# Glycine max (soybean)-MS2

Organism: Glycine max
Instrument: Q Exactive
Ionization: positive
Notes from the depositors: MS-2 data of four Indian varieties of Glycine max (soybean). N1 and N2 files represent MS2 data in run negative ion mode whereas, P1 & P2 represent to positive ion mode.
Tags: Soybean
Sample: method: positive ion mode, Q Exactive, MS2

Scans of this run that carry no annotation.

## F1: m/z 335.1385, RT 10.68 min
69.0340[99], 69.0706[138], 70.0657[111], 81.0705[215], 85.0289[116], 91.0548[155], 95.0858[125], 97.0290[128], 97.0652[109], 107.0859[106], 109.0287[182], 109.1015[97], 114.0916[1000], 127.0389[137], 141.0781[92], 159.1167[94], 177.0546[94], 204.0862[134], 225.0549[93], 228.1596[119], 305.0807[104], 333.0804[138]

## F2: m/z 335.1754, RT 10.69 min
69.0340[94], 69.0705[176], 81.0704[230], 85.0290[135], 91.0546[89], 95.0859[99], 97.0287[102], 107.0859[110], 109.0285[131], 109.1015[96], 110.0602[103], 114.0916[1000], 119.0859[112], 121.1015[94], 127.0393[182], 133.1009[93], 137.0596[95], 147.0804[90], 204.0867[106], 228.1596[107], 305.0808[110], 333.0780[99]

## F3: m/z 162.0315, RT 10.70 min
61.0111[321], 61.0291[417], 72.0814[483], 73.0290[249], 77.0059[269], 79.0216[631], 79.0548[221], 81.0704[788], 85.0289[921], 91.0395[271], 93.0371[319], 93.0702[249], 95.0163[922], 103.0545[289], 105.0702[821], 107.0859[391], 119.0857[504], 121.0649[211], 131.0493[1000], 133.0649[303], 133.1011[403], 135.0441[353]

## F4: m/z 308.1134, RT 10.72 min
67.0549[209], 69.0705[218], 71.0497[312], 79.0547[188], 81.0704[532], 83.0861[145], 85.0289[1000], 93.0703[320], 95.0860[380], 97.0289[281], 99.0808[238], 105.0702[173], 107.0858[320], 109.0650[188], 109.1015[226], 119.0857[220], 121.1013[280], 129.0547[153], 133.1012[214], 135.1170[154], 147.0440[664], 177.0546[388]

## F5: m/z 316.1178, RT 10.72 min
69.0342[96], 69.0706[100], 81.0704[1000], 85.0289[908], 93.0704[86], 95.0859[206], 97.0288[172], 107.0859[139], 109.0287[125], 109.1016[104], 121.1009[86], 122.0601[130], 124.0757[124], 127.0390[296], 133.1013[91], 135.1168[130], 137.1324[481], 145.0494[257], 147.1168[66], 163.0600[116], 211.1484[73], 271.2051[75]

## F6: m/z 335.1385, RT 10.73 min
67.0547[145], 70.0656[181], 81.0704[374], 85.0289[188], 91.0546[144], 93.0703[157], 95.0862[203], 97.0288[165], 97.0650[138], 107.0855[196], 109.0287[229], 114.0916[1000], 119.0858[197], 121.1011[158], 124.0758[144], 127.0394[202], 133.1013[135], 137.0595[152], 141.0781[159], 147.0803[142], 147.1168[137], 305.0797[246]

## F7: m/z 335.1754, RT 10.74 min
69.0339[133], 69.0705[234], 81.0338[132], 81.0704[256], 85.0288[214], 91.0546[145], 95.0859[252], 97.0287[148], 105.0701[128], 107.0857[174], 109.0286[232], 109.1013[168], 114.0916[1000], 119.0855[150], 121.1012[151], 124.0757[154], 127.0389[201], 133.1009[148], 137.0596[141], 141.0784[161], 305.0790[213], 333.0788[138]

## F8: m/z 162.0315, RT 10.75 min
61.0111[195], 61.0291[436], 69.0342[228], 72.0814[490], 73.0289[221], 79.0216[330], 81.0704[491], 85.0290[617], 91.0394[244], 93.0704[240], 95.0164[546], 103.0546[253], 105.0702[754], 107.0494[270], 107.0858[349], 119.0857[528], 121.1015[226], 131.0492[1000], 133.0648[296], 133.1013[366], 135.0443[316], 145.1012[185]

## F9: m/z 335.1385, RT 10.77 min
69.0341[138], 69.0705[143], 70.0657[151], 81.0703[320], 85.0289[213], 91.0549[138], 95.0859[150], 97.0288[192], 97.0652[169], 107.0858[190], 109.0284[240], 109.1016[136], 114.0915[1000], 121.1014[149], 127.0391[322], 131.0856[158], 133.1012[167], 137.0596[135], 147.0440[140], 201.0880[154], 304.1089[159], 305.0793[224]

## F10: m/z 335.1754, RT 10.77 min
67.0548[176], 69.0341[159], 69.0705[172], 81.0337[131], 81.0702[231], 85.0290[229], 93.0702[131], 95.0859[164], 97.0289[139], 97.0652[181], 105.0701[132], 107.0857[180], 109.0288[243], 109.1015[132], 114.0916[1000], 121.1014[137], 122.0603[162], 123.0441[137], 127.0396[258], 137.0596[167], 201.0888[132], 305.0821[213]

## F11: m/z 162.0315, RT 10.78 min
61.0291[518], 69.0341[231], 72.0814[505], 73.0290[250], 79.0216[299], 81.0704[451], 85.0289[762], 91.0395[298], 91.0547[217], 93.0702[225], 95.0165[446], 103.0545[259], 105.0702[822], 107.0493[237], 107.0858[375], 119.0856[640], 121.1013[230], 131.0492[1000], 133.0648[305], 133.1011[455], 135.0442[341], 145.1010[229]

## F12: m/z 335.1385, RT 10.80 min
69.0341[159], 69.0704[192], 70.0656[186], 81.0704[381], 85.0288[219], 91.0548[156], 93.0704[156], 95.0859[204], 97.0651[227], 107.0859[268], 109.0289[282], 109.1014[217], 114.0916[1000], 119.0852[163], 121.1010[175], 124.0760[164], 127.0391[213], 137.0595[175], 147.1168[209], 271.2054[189], 277.0862[208], 305.0812[286]

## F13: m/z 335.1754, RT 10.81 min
69.0341[168], 69.0705[206], 70.0657[187], 81.0340[193], 81.0703[273], 85.0288[255], 91.0548[147], 95.0860[257], 97.0650[171], 105.0703[161], 107.0857[158], 109.0288[281], 109.1015[266], 114.0916[1000], 119.0857[175], 127.0389[315], 133.1013[187], 137.0598[152], 141.0783[165], 147.1167[164], 304.1090[149], 305.0796[302]

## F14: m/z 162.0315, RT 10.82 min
61.0291[637], 72.0814[532], 73.0290[339], 79.0548[210], 81.0704[385], 85.0289[934], 91.0394[313], 91.0547[204], 93.0703[256], 95.0164[315], 103.0546[289], 105.0702[937], 107.0495[231], 107.0859[541], 119.0858[689], 121.1013[289], 131.0492[1000], 133.0651[299], 133.1013[415], 135.0443[299], 139.0345[215], 145.1013[219]

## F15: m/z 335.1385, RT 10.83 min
67.0546[154], 69.0705[270], 81.0338[173], 81.0702[218], 85.0288[258], 93.0701[194], 95.0859[251], 97.0651[194], 98.9845[181], 105.0699[154], 107.0856[217], 109.0284[211], 109.1010[216], 110.0601[178], 114.0916[1000], 121.1010[190], 127.0390[167], 133.1010[245], 141.0780[220], 147.1167[172], 271.2051[214], 305.0822[248]

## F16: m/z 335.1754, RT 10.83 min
67.0549[155], 69.0705[242], 81.0705[345], 85.0289[269], 93.0703[175], 95.0859[270], 97.0288[168], 97.0651[236], 107.0858[194], 109.0287[302], 109.1014[213], 114.0916[1000], 119.0855[169], 121.1015[194], 122.0604[138], 127.0390[252], 133.1013[182], 141.0786[148], 147.0442[170], 277.0869[150], 305.0809[335], 309.1219[143]

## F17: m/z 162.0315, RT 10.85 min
61.0291[687], 69.0341[223], 72.0814[528], 73.0290[388], 81.0704[326], 85.0289[1000], 91.0395[404], 91.0546[237], 93.0703[240], 95.0165[217], 97.0287[225], 103.0543[258], 105.0702[920], 107.0858[413], 119.0857[674], 121.1012[233], 131.0492[993], 133.0649[345], 133.1012[444], 135.0442[281], 135.1165[197], 139.0343[247]

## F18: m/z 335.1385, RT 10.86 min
69.0340[156], 69.0705[356], 81.0703[331], 85.0289[156], 93.0705[278], 95.0859[203], 97.0650[175], 105.0702[161], 109.0286[251], 109.1013[205], 114.0917[1000], 119.0856[174], 127.0391[156], 137.0592[192], 141.0781[206], 147.0439[156], 162.0222[279], 174.0397[179], 187.1140[162], 190.0166[156], 228.1588[163], 305.0807[305]

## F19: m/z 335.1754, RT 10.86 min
67.0548[216], 69.0705[607], 81.0704[295], 95.0859[327], 97.0650[201], 105.0700[212], 107.0857[247], 109.0286[355], 109.1016[236], 110.0602[249], 114.0916[1000], 121.1015[212], 127.0391[238], 137.0594[200], 141.0782[202], 145.1012[186], 162.0219[600], 174.0397[283], 187.1147[209], 190.0159[195], 228.1590[189], 305.0817[328]

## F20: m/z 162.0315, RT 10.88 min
61.0291[527], 72.0814[456], 73.0290[309], 81.0705[291], 85.0289[868], 91.0395[384], 91.0547[220], 93.0703[241], 97.0288[225], 103.0546[230], 105.0703[877], 107.0858[440], 119.0858[674], 121.0649[188], 121.1014[280], 131.0492[1000], 133.0649[326], 133.1012[420], 135.0442[314], 135.0805[191], 139.0346[207], 145.1015[196]

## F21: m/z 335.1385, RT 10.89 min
69.0340[279], 69.0706[825], 81.0704[497], 85.0289[291], 95.0860[309], 97.0286[246], 97.0651[244], 107.0858[293], 109.0290[348], 109.1015[337], 114.0917[1000], 124.0758[351], 127.0390[279], 137.0596[258], 144.0112[286], 147.1165[238], 162.0220[781], 174.0396[483], 187.1145[240], 190.0164[262], 271.2054[260], 305.0790[416]

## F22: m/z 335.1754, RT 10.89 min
69.0706[602], 81.0703[378], 85.0287[236], 95.0858[262], 107.0857[268], 109.0286[370], 109.1013[195], 114.0916[1000], 119.0856[184], 121.1012[263], 124.0758[407], 127.0391[315], 133.1007[204], 137.0593[200], 147.1168[215], 162.0218[632], 174.0401[336], 177.0546[217], 187.1139[213], 190.0171[321], 199.0387[215], 305.0800[288]

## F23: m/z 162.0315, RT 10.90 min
61.0291[544], 69.0341[197], 72.0814[526], 73.0290[311], 79.0548[226], 81.0704[331], 85.0289[979], 91.0395[397], 93.0703[302], 97.0289[224], 103.0544[258], 105.0702[987], 107.0858[514], 119.0857[724], 121.1013[294], 131.0492[1000], 133.0650[338], 133.1012[470], 135.0441[349], 135.1167[196], 145.1014[268], 160.1206[205]

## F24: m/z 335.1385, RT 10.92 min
67.0547[266], 69.0705[665], 81.0339[263], 81.0704[402], 85.0287[473], 93.0701[300], 95.0859[324], 97.0652[338], 98.9845[267], 107.0858[363], 109.0287[370], 109.1014[463], 114.0916[1000], 119.0854[273], 121.1015[240], 124.0759[549], 127.0389[371], 162.0218[715], 174.0393[414], 187.1145[252], 190.0163[306], 225.0542[271]

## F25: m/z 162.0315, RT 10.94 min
61.0291[559], 72.0814[453], 73.0291[330], 81.0704[323], 85.0289[951], 91.0395[386], 91.0547[195], 93.0704[295], 97.0288[232], 103.0546[225], 105.0702[1000], 107.0858[557], 119.0857[738], 121.1014[329], 131.0493[838], 133.0649[270], 133.1012[496], 135.0442[360], 135.1169[211], 145.0283[208], 145.1015[197], 160.1203[179]

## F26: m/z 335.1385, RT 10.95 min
67.0548[342], 69.0340[343], 69.0705[748], 81.0704[485], 85.0287[395], 95.0859[684], 97.0285[300], 97.0649[293], 105.0701[318], 107.0857[445], 109.0289[597], 109.1017[518], 114.0915[1000], 119.0857[325], 121.1013[327], 124.0757[408], 127.0389[552], 159.1163[295], 162.0223[688], 190.0168[293], 305.0793[424], 333.2116[435]

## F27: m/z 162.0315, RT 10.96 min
61.0291[741], 69.0342[215], 72.0814[411], 73.0291[384], 81.0705[324], 85.0289[1000], 91.0394[415], 93.0703[285], 97.0289[253], 103.0546[217], 105.0702[916], 107.0859[638], 119.0857[781], 121.1013[293], 131.0493[759], 133.0648[261], 133.1012[453], 135.0443[298], 135.1169[210], 145.0286[181], 145.1014[177], 160.1208[204]

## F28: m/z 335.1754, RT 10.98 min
67.0547[279], 69.0341[220], 69.0706[602], 81.0704[478], 85.0289[326], 93.0703[246], 95.0857[350], 97.0653[373], 107.0859[289], 109.0289[466], 109.1016[352], 114.0918[1000], 121.1013[281], 127.0390[334], 145.1015[210], 159.1171[238], 162.0219[333], 187.1143[222], 213.0550[238], 222.0597[220], 305.0802[269], 333.2116[326]

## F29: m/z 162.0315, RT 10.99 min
61.0291[723], 69.0341[191], 72.0814[362], 73.0290[415], 81.0704[345], 85.0289[1000], 91.0395[413], 91.0546[195], 93.0703[255], 97.0288[229], 103.0545[231], 105.0702[916], 107.0859[503], 119.0857[676], 121.1013[299], 131.0492[663], 133.0647[266], 133.1013[486], 135.0441[293], 145.0286[171], 145.1012[177], 160.1207[186]

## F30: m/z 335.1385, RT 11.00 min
69.0706[463], 81.0704[258], 95.0860[368], 97.0651[207], 105.0702[208], 107.0859[256], 109.0288[241], 109.1014[229], 114.0917[1000], 119.0859[220], 121.1015[251], 124.0759[219], 127.0391[228], 159.1169[183], 162.0219[489], 174.0399[206], 190.0169[178], 269.1904[187], 287.2003[194], 305.0808[238], 315.1957[188], 333.2105[332]

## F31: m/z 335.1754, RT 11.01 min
69.0706[337], 81.0702[258], 93.0703[189], 95.0859[276], 97.0652[166], 105.0702[163], 107.0858[185], 109.0287[194], 109.1015[278], 114.0916[1000], 121.1015[234], 127.0392[223], 162.0216[403], 174.0397[211], 187.1143[185], 190.0173[162], 197.0123[183], 269.1899[167], 287.2010[172], 315.1959[187], 316.1985[160], 333.2108[247]

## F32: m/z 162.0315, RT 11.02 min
61.0291[756], 69.0341[212], 72.0815[401], 73.0290[408], 81.0704[333], 85.0289[1000], 91.0395[487], 91.0546[190], 93.0703[275], 97.0288[290], 103.0546[230], 105.0702[961], 107.0859[624], 119.0858[718], 121.1014[362], 131.0493[830], 133.0650[250], 133.1012[495], 135.0442[375], 135.1167[182], 145.1011[182], 160.1212[202]

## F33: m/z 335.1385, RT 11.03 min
69.0706[387], 81.0703[299], 85.0285[163], 93.0702[166], 95.0858[298], 98.9843[170], 107.0858[207], 109.0288[256], 109.1016[252], 114.0916[1000], 119.0857[242], 121.1011[215], 127.0389[239], 133.1008[167], 137.0596[176], 145.1013[193], 159.1167[185], 162.0216[371], 174.0396[214], 305.0803[162], 315.1944[210], 333.2073[250]

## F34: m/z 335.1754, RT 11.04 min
69.0705[478], 81.0704[330], 85.0289[162], 95.0859[308], 97.0652[194], 98.9844[159], 105.0702[185], 107.0857[244], 109.0287[193], 109.1013[227], 114.0915[1000], 127.0391[190], 133.1011[172], 137.0593[175], 147.1164[170], 162.0222[325], 174.0396[179], 269.1891[171], 287.2006[167], 305.0800[217], 315.1962[250], 333.2085[292]

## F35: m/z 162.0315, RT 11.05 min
61.0291[760], 72.0814[390], 73.0290[396], 81.0704[315], 85.0289[988], 91.0395[535], 91.0546[207], 93.0704[271], 95.0165[197], 97.0288[270], 103.0546[256], 105.0703[1000], 107.0859[591], 119.0857[755], 121.1013[305], 131.0493[936], 133.0649[275], 133.1012[448], 135.0441[366], 135.1167[202], 145.0283[217], 160.1208[223]

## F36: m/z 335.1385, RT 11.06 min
69.0341[260], 69.0704[476], 81.0704[452], 93.0701[252], 95.0861[427], 97.0289[226], 97.0652[277], 107.0858[301], 109.1013[322], 114.0915[1000], 121.1014[227], 122.0603[287], 127.0391[315], 133.1014[296], 135.1166[229], 137.0598[237], 162.0218[438], 241.0864[225], 269.1897[243], 305.0814[295], 315.1952[296], 333.2110[426]

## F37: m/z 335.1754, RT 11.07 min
67.0548[209], 69.0705[545], 81.0703[253], 85.0290[202], 95.0859[452], 98.9846[194], 107.0857[281], 109.0286[255], 109.1015[267], 114.0916[1000], 121.1013[282], 122.0602[355], 127.0391[216], 133.1012[278], 145.1012[188], 147.0442[203], 159.1170[196], 162.0220[328], 174.0400[227], 187.1144[194], 305.0809[233], 333.2094[372]

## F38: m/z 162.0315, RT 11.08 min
61.0291[776], 72.0814[436], 73.0290[471], 81.0703[365], 85.0289[1000], 91.0395[477], 91.0546[230], 93.0703[312], 97.0287[260], 103.0546[223], 105.0702[989], 107.0858[636], 119.0857[743], 121.1015[323], 131.0492[932], 133.0649[339], 133.1012[453], 135.0441[364], 135.1170[235], 145.0283[218], 145.1011[231], 160.1207[234]

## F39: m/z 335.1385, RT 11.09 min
67.0547[347], 69.0705[646], 81.0705[660], 85.0288[477], 95.0861[700], 107.0857[442], 109.0286[431], 109.1013[583], 114.0915[1000], 121.1012[352], 122.0603[531], 124.0755[388], 127.0392[514], 133.1011[333], 162.0220[355], 187.0753[334], 188.0833[541], 215.0703[614], 305.0807[399], 309.1125[889], 319.0962[790], 333.2126[720]

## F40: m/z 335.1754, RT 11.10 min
69.0705[591], 81.0340[338], 81.0703[470], 93.0702[312], 95.0860[580], 109.0287[397], 109.1012[447], 114.0917[991], 121.1011[315], 122.0604[437], 124.0757[306], 127.0391[588], 133.1013[377], 145.1010[300], 162.0222[392], 187.0752[318], 188.0838[659], 215.0701[706], 305.0797[437], 309.1125[1000], 319.0962[694], 333.2128[625]

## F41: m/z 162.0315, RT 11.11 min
61.0291[713], 72.0814[532], 73.0291[397], 79.0549[192], 81.0705[304], 85.0290[1000], 91.0395[427], 91.0546[199], 93.0704[241], 97.0287[238], 103.0547[217], 105.0702[966], 107.0859[557], 119.0858[799], 121.1014[334], 131.0492[948], 133.0650[317], 133.1014[491], 135.0441[396], 145.0283[207], 145.1014[204], 160.1206[231]

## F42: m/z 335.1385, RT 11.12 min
69.0706[204], 81.0705[182], 85.0289[154], 95.0858[196], 97.0286[118], 107.0859[179], 109.0288[157], 109.1016[168], 114.0918[256], 122.0603[206], 123.0443[207], 127.0389[241], 145.1012[115], 159.1167[129], 187.0752[303], 188.0836[695], 215.0702[646], 291.1026[114], 305.0807[193], 309.1122[1000], 319.0961[643], 333.2136[256]

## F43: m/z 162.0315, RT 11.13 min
61.0291[692], 69.0341[184], 72.0814[458], 73.0291[374], 81.0704[264], 85.0289[823], 91.0394[440], 91.0546[186], 93.0703[255], 97.0288[247], 103.0545[196], 105.0702[1000], 107.0858[530], 119.0857[679], 121.1014[302], 131.0492[811], 133.0649[313], 133.1011[442], 135.0442[373], 145.0284[251], 145.1012[193], 160.1206[201]

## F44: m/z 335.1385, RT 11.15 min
67.0547[121], 69.0706[197], 81.0339[127], 81.0704[204], 85.0290[181], 95.0859[134], 107.0857[99], 109.0286[158], 114.0919[183], 122.0601[205], 123.0445[185], 124.0758[107], 127.0392[195], 147.1169[103], 162.0221[103], 187.0750[324], 188.0833[805], 215.0702[694], 305.0810[124], 309.1122[1000], 319.0964[708], 333.2118[129]

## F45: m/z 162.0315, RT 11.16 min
61.0291[822], 69.0341[191], 72.0813[446], 73.0290[473], 81.0705[229], 85.0289[968], 91.0394[527], 91.0546[212], 93.0703[305], 97.0287[281], 105.0702[1000], 107.0858[600], 119.0857[767], 121.1014[346], 131.0492[694], 133.0648[284], 133.1011[444], 135.0441[409], 139.0344[211], 145.0283[240], 145.1012[197], 160.1208[237]

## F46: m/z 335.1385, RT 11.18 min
69.0340[164], 69.0707[234], 70.0656[178], 81.0342[221], 81.0704[233], 85.0290[244], 95.0860[215], 97.0649[152], 107.0858[185], 109.0288[253], 109.1014[169], 114.0915[171], 122.0603[384], 123.0444[181], 127.0391[415], 187.0753[335], 188.0833[721], 215.0702[631], 305.0805[178], 309.1122[1000], 319.0965[648], 333.2112[167]

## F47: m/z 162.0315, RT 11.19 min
61.0291[819], 69.0341[170], 72.0814[379], 73.0291[447], 81.0704[225], 85.0289[1000], 91.0395[553], 91.0546[188], 93.0703[261], 97.0289[275], 105.0702[887], 107.0858[554], 119.0858[795], 121.1014[285], 131.0493[592], 133.0650[252], 133.1012[449], 135.0442[297], 135.1169[214], 145.0285[165], 145.1012[164], 160.1204[203]

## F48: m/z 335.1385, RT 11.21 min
67.0548[219], 69.0705[241], 70.0658[366], 81.0341[365], 81.0705[274], 85.0288[255], 95.0862[271], 105.0703[191], 107.0858[246], 109.0287[313], 114.0918[262], 122.0602[467], 123.0439[189], 127.0392[570], 145.1015[200], 187.0746[331], 188.0838[683], 215.0705[683], 305.0800[214], 309.1114[1000], 319.0963[729], 333.2121[208]

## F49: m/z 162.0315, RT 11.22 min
61.0291[832], 69.0342[173], 72.0814[395], 73.0290[434], 81.0704[185], 85.0289[1000], 91.0394[544], 91.0547[189], 93.0703[285], 97.0288[272], 105.0702[921], 107.0858[591], 119.0857[804], 121.1012[303], 131.0492[648], 133.0647[266], 133.1010[475], 135.0440[329], 135.1167[224], 145.0284[173], 145.1011[163], 160.1203[174]

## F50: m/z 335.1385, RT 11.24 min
67.0547[286], 69.0340[280], 69.0706[461], 70.0659[406], 81.0341[392], 81.0704[521], 85.0289[346], 93.0703[297], 95.0859[371], 107.0858[276], 109.0285[472], 109.1014[310], 114.0912[443], 122.0602[469], 127.0391[835], 133.1011[267], 187.0750[433], 188.0838[725], 215.0704[618], 305.0791[260], 309.1118[1000], 319.0954[623]

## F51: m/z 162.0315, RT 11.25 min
61.0291[873], 72.0813[473], 73.0290[488], 81.0704[282], 85.0289[1000], 91.0394[551], 91.0546[194], 93.0703[330], 97.0287[299], 103.0546[216], 105.0702[951], 107.0858[672], 117.0701[216], 119.0856[892], 121.1013[413], 131.0492[733], 133.0647[303], 133.1011[540], 135.0440[392], 135.1167[226], 145.0284[197], 160.1202[224]

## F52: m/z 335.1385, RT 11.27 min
67.0548[311], 69.0341[393], 69.0706[518], 70.0657[508], 81.0339[541], 81.0705[580], 85.0291[476], 93.0702[309], 95.0860[480], 107.0856[327], 109.0288[598], 109.1014[462], 114.0917[351], 122.0601[1000], 127.0388[993], 145.1012[309], 159.1169[328], 188.0836[662], 215.0706[587], 305.0804[572], 309.1115[985], 319.0963[726]

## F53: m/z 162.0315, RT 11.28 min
61.0291[785], 72.0814[416], 73.0290[447], 81.0703[241], 85.0289[1000], 91.0394[536], 91.0546[195], 93.0703[332], 95.0861[180], 97.0288[264], 105.0702[937], 107.0858[561], 117.0700[364], 119.0856[712], 121.1013[356], 131.0492[712], 133.0647[267], 133.1012[438], 135.0441[292], 135.1168[222], 139.0346[203], 160.1202[321]

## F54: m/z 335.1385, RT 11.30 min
67.0548[135], 69.0706[152], 81.0340[167], 81.0706[164], 85.0289[197], 94.0656[171], 95.0861[146], 109.0287[158], 114.0915[134], 122.0603[1000], 124.0758[123], 127.0392[275], 140.0704[278], 141.0787[213], 188.0828[126], 207.0544[309], 259.0793[121], 268.0844[133], 297.1252[196], 305.0798[145], 309.1170[358], 319.0976[267]

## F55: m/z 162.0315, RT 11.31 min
61.0291[750], 72.0813[499], 73.0290[389], 81.0704[266], 85.0289[956], 91.0394[508], 93.0703[376], 97.0287[262], 103.0545[227], 105.0702[1000], 107.0858[644], 117.0700[420], 118.0733[231], 119.0856[839], 121.1012[403], 131.0491[686], 133.0649[279], 133.1011[515], 135.0440[289], 135.1169[246], 139.0343[231], 160.1205[334]

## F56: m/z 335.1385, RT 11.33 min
67.0550[109], 69.0705[94], 81.0703[116], 85.0289[105], 94.0657[142], 95.0859[108], 109.0289[94], 122.0602[1000], 124.0764[111], 127.0391[166], 140.0705[256], 141.0785[186], 142.0865[93], 198.0485[107], 207.0546[242], 259.0786[113], 268.0836[158], 289.0844[127], 297.1234[206], 309.1222[231], 315.1950[100], 319.0981[192]

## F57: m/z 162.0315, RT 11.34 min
61.0291[736], 72.0814[453], 73.0290[384], 79.0548[221], 81.0704[300], 85.0290[811], 91.0395[413], 91.0546[239], 93.0703[361], 95.0859[214], 105.0703[1000], 107.0858[621], 117.0702[464], 119.0858[805], 121.1013[399], 131.0493[730], 133.0645[246], 133.1013[430], 135.0441[285], 135.1171[242], 145.1013[236], 160.1205[295]

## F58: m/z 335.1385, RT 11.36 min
67.0548[137], 69.0704[108], 94.0654[123], 95.0860[109], 109.0291[133], 122.0602[1000], 124.0765[106], 127.0391[181], 140.0705[276], 141.0783[218], 198.0490[133], 207.0538[216], 259.0795[158], 268.0829[123], 269.1897[133], 287.1994[125], 297.1234[220], 305.0783[142], 309.1211[266], 315.1938[153], 319.0970[206], 333.2066[114]

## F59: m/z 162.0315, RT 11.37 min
61.0291[687], 72.0814[480], 73.0290[382], 79.0548[233], 81.0704[221], 85.0289[870], 91.0394[425], 91.0546[248], 93.0702[387], 105.0701[1000], 107.0858[693], 117.0700[362], 119.0856[747], 121.1015[342], 131.0492[687], 133.0651[304], 133.1011[516], 135.0441[260], 135.1167[300], 139.0347[220], 145.1012[335], 160.1205[247]

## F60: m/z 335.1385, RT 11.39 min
67.0550[171], 69.0705[141], 81.0705[208], 94.0654[141], 95.0860[193], 97.0650[145], 107.0857[139], 109.0286[130], 109.1016[136], 122.0603[1000], 124.0758[129], 127.0393[224], 140.0707[301], 141.0786[176], 207.0539[219], 287.1996[153], 297.1223[152], 309.1191[288], 315.1951[198], 316.1986[131], 319.0982[215], 333.2087[157]

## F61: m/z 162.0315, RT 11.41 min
61.0291[641], 72.0814[484], 73.0290[375], 79.0549[245], 81.0704[265], 85.0290[748], 91.0394[398], 91.0545[220], 93.0703[463], 97.0289[199], 105.0702[1000], 107.0858[635], 117.0701[297], 119.0857[754], 121.1013[350], 131.0493[643], 133.0647[236], 133.1013[415], 135.0440[264], 135.1169[301], 145.1012[443], 160.1206[195]

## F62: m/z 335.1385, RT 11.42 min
67.0549[215], 69.0703[157], 81.0702[151], 94.0654[137], 95.0858[193], 107.0857[144], 109.0285[145], 109.1013[163], 121.1012[158], 122.0602[1000], 124.0755[146], 127.0395[235], 140.0705[179], 141.0787[183], 207.0538[199], 215.0697[137], 259.0780[186], 297.1225[138], 305.0797[146], 309.1152[296], 315.1941[208], 319.0962[293]

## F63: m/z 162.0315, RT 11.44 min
61.0291[640], 69.0342[235], 72.0814[622], 73.0291[288], 79.0548[291], 81.0704[332], 85.0289[858], 91.0394[422], 93.0704[425], 105.0702[1000], 107.0858[771], 117.0700[260], 119.0857[897], 121.0650[215], 121.1015[453], 131.0493[742], 133.0649[313], 133.1012[514], 135.0442[304], 135.1168[386], 145.1012[437], 160.1204[213]
